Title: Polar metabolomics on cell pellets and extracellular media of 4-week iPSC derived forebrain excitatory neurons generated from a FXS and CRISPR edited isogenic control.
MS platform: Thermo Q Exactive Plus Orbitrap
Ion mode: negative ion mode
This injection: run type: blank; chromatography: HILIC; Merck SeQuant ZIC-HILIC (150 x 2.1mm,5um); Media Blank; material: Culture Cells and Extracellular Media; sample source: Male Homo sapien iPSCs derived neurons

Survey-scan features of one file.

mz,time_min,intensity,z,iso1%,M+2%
76.987,12.33,4.5e5,-,-,-
162.078,12.33,4.2e5,-,-,-
104.024,12.33,4.1e5,-,-,-
114.018,12.33,4.0e5,-,-,-
98.035,12.33,3.9e5,-,-,-
137.046,12.33,3.9e5,-,-,-
151.062,12.33,3.8e5,-,-,-
135.019,12.33,3.7e5,-,-,-
164.082,12.33,3.7e5,-,-,-
177.041,12.33,3.6e5,-,-,-
127.050,12.33,3.5e5,-,-,-
217.073,12.33,3.3e5,-,-,-
115.014,12.33,3.2e5,-,-,-
232.084,12.33,3.1e5,-,-,-
176.082,12.33,3.1e5,-,-,-
230.105,12.33,2.8e5,1,4,-
84.019,12.33,2.7e5,-,-,-
189.041,12.33,2.7e5,-,-,-
146.046,12.33,2.6e5,-,-,-
207.088,12.33,2.6e5,-,-,-
94.040,12.33,2.6e5,-,-,-
141.030,12.33,2.5e5,-,-,-
126.030,12.33,2.5e5,-,-,-
97.003,12.33,2.5e5,-,-,-
79.029,12.33,2.5e5,-,-,-
123.030,12.33,2.4e5,-,-,-
230.068,12.33,2.4e5,-,-,-
220.084,12.33,2.4e5,-,-,-
100.003,12.33,2.3e5,-,-,-
246.100,12.33,2.2e5,-,-,-
182.056,12.33,2.2e5,-,-,-
155.045,12.33,2.2e5,-,-,-
223.074,12.33,2.1e5,-,-,-
168.041,12.33,2.1e5,-,-,-
206.068,12.33,2.1e5,-,-,-
227.105,12.33,2.1e5,-,-,-
178.073,12.33,2.0e5,-,-,-
187.073,12.33,2.0e5,-,-,-
141.066,12.33,2.0e5,-,-,-
181.072,12.33,1.9e5,-,-,-
174.041,12.33,1.9e5,-,-,-
164.057,12.33,1.8e5,-,-,-
95.060,12.33,1.8e5,-,-,-
126.019,12.33,1.8e5,-,-,-
218.104,12.33,1.8e5,-,-,-
269.116,12.33,1.8e5,-,-,-
139.014,12.33,1.8e5,-,-,-
168.077,12.33,1.7e5,-,-,-
188.046,12.33,1.7e5,-,-,-
207.052,12.33,1.6e5,-,-,-
167.057,12.33,1.6e5,-,-,-
194.056,12.33,1.6e5,-,-,-
153.066,12.33,1.6e5,-,-,-
231.089,12.33,1.6e5,-,-,-
137.071,12.33,1.5e5,-,-,-
125.071,12.33,1.5e5,-,-,-
259.095,12.33,1.5e5,-,-,-
127.014,12.33,1.5e5,-,-,-
156.041,12.33,1.5e5,-,-,-
192.088,12.33,1.4e5,-,-,-
167.045,12.33,1.4e5,-,-,-
112.003,12.33,1.4e5,-,-,-
231.100,12.33,1.4e5,-,-,-
101.034,12.33,1.4e5,-,-,-
96.044,12.33,1.4e5,-,-,-
239.069,12.33,1.3e5,-,-,-
255.100,12.33,3.3e5,1,5,-
239.105,12.33,2.4e5,1,5,-
87.044,12.35,5.3e5,-,-,-
197.083,12.35,1.8e5,-,-,-
128.932,12.35,1.7e5,-,-,-
73.016,12.35,1.3e5,-,-,-
134.046,12.38,3.7e5,-,-,-
242.105,12.38,2.6e5,-,-,-
224.094,12.38,1.9e5,1,5,-
251.105,12.38,1.7e5,-,-,-
229.073,12.38,1.5e5,-,-,-
221.154,12.43,1.5e5,-,-,-
133.013,12.45,1.6e5,-,-,-
319.064,12.52,6.6e5,1,10,1
291.055,12.52,1.8e5,1,5,-
146.094,12.52,1.7e5,-,-,-
353.179,12.52,1.6e5,-,-,-
313.186,12.55,9.8e5,-,-,-
185.090,12.55,5.6e5,-,-,-
169.097,12.55,3.4e5,-,-,-
265.057,12.55,2.8e5,-,-,-
331.184,12.55,1.7e5,1,16,-
151.117,12.55,1.6e5,-,-,-
237.124,12.57,4.3e5,-,-,-
203.088,12.57,2.7e5,-,-,-
294.179,12.59,1.4e5,-,-,-
117.020,12.62,2.5e5,-,-,-
314.190,12.62,1.6e5,-,-,-
243.081,12.67,1.8e5,-,-,-
117.019,12.79,2.6e5,-,-,-
226.073,12.79,2.0e5,-,-,-
116.927,12.81,9.6e5,-,-,-
194.905,12.81,7.4e5,-,-,-
220.084,12.86,1.5e5,-,-,-
239.105,12.86,1.5e5,-,-,-
175.062,12.88,1.1e6,-,-,-
107.024,12.88,1.1e6,-,-,-
108.019,12.88,9.7e5,-,-,-
93.008,12.88,8.5e5,-,-,-
149.046,12.88,7.0e5,-,-,-
202.073,12.88,6.6e5,-,-,-
146.035,12.88,6.0e5,-,-,-
164.046,12.88,5.1e5,-,-,-
152.046,12.88,4.8e5,-,-,-
214.073,12.88,4.8e5,-,-,-
166.061,12.88,4.5e5,-,-,-
210.078,12.88,4.2e5,-,-,-
94.003,12.88,4.1e5,-,-,-
150.030,12.88,4.0e5,-,-,-
158.046,12.88,3.7e5,-,-,-
140.046,12.88,3.7e5,-,-,-
188.057,12.88,3.6e5,-,-,-
117.020,12.88,3.5e5,-,-,-
147.030,12.88,3.3e5,-,-,-
120.019,12.88,3.2e5,-,-,-
160.062,12.88,3.2e5,-,-,-
135.030,12.88,2.9e5,-,-,-
200.057,12.88,2.9e5,-,-,-
133.059,12.88,2.9e5,-,-,-
132.019,12.88,2.9e5,-,-,-
135.067,12.88,2.7e5,-,-,-
200.094,12.88,2.7e5,-,-,-
199.062,12.88,2.7e5,-,-,-
76.003,12.88,2.6e5,-,-,-
174.078,12.88,2.6e5,-,-,-
104.024,12.88,2.5e5,-,-,-
176.057,12.88,2.3e5,-,-,-
217.073,12.88,2.2e5,-,-,-
135.019,12.88,2.1e5,-,-,-
115.014,12.88,2.1e5,-,-,-
162.030,12.88,2.0e5,-,-,-
143.035,12.88,1.9e5,-,-,-
84.019,12.88,1.9e5,-,-,-
199.073,12.88,1.8e5,-,-,-
118.004,12.88,1.8e5,-,-,-
190.062,12.88,1.8e5,-,-,-
97.003,12.88,1.8e5,-,-,-
215.094,12.88,1.6e5,-,-,-
212.057,12.88,1.6e5,-,-,-
148.062,12.88,1.5e5,-,-,-
123.030,12.88,1.5e5,-,-,-
201.089,12.88,1.5e5,-,-,-
170.046,12.88,1.5e5,-,-,-
182.047,12.88,1.5e5,-,-,-
149.082,12.88,1.4e5,-,-,-
141.030,12.88,1.4e5,-,-,-
188.094,12.88,1.4e5,-,-,-
119.035,12.88,1.3e5,-,-,-
218.104,12.88,1.3e5,-,-,-
182.056,12.88,1.3e5,-,-,-
149.071,12.88,1.3e5,-,-,-
126.055,12.91,4.2e5,-,-,-
228.089,12.91,3.8e5,1,14,-
225.089,12.91,2.7e5,1,3,27
243.100,12.91,2.6e5,1,3,-
237.089,12.91,2.2e5,-,-,-
230.105,12.91,2.2e5,1,4,-
255.100,12.91,2.1e5,-,-,-
241.084,12.91,2.1e5,-,-,-
242.105,12.91,2.1e5,-,-,-
232.084,12.91,1.9e5,-,-,-
229.084,12.91,1.8e5,-,-,-
246.100,12.91,1.7e5,-,-,-
257.116,12.91,1.7e5,-,-,-
240.089,12.91,1.6e5,-,-,-
223.074,12.91,1.6e5,-,-,-
230.068,12.91,1.6e5,-,-,-
271.095,12.91,1.3e5,-,-,-
227.105,12.91,1.3e5,-,-,-
231.089,12.91,1.3e5,-,-,-
235.079,12.93,3.3e5,-,-,-
341.192,12.93,2.3e5,1,18,-
213.084,12.98,1.7e5,-,-,-
370.203,13.03,2.1e5,-,-,-
258.082,13.03,1.3e5,-,-,-
195.086,13.05,1.1e6,1,8,-
178.059,13.05,4.7e5,-,-,-
263.125,13.05,3.6e5,1,14,-
347.217,13.05,3.3e5,-,-,-
156.077,13.05,3.0e5,-,-,-
174.101,13.05,2.0e5,-,-,-
565.294,13.05,1.6e5,1,20,-
521.329,13.06,3.1e5,1,22,4
391.181,13.06,2.5e5,1,15,-
179.124,13.08,1.8e5,-,-,-
253.077,13.08,1.6e5,-,-,-
293.064,13.10,1.7e5,-,-,-
154.946,13.12,5.4e5,-,-,-
74.023,13.12,4.2e5,-,-,-
136.051,13.20,6.6e5,-,-,-
301.051,13.20,1.6e5,-,-,-
173.957,13.27,2.0e5,-,-,-
136.051,13.36,8.3e5,-,-,-
176.046,13.36,1.3e5,-,-,-
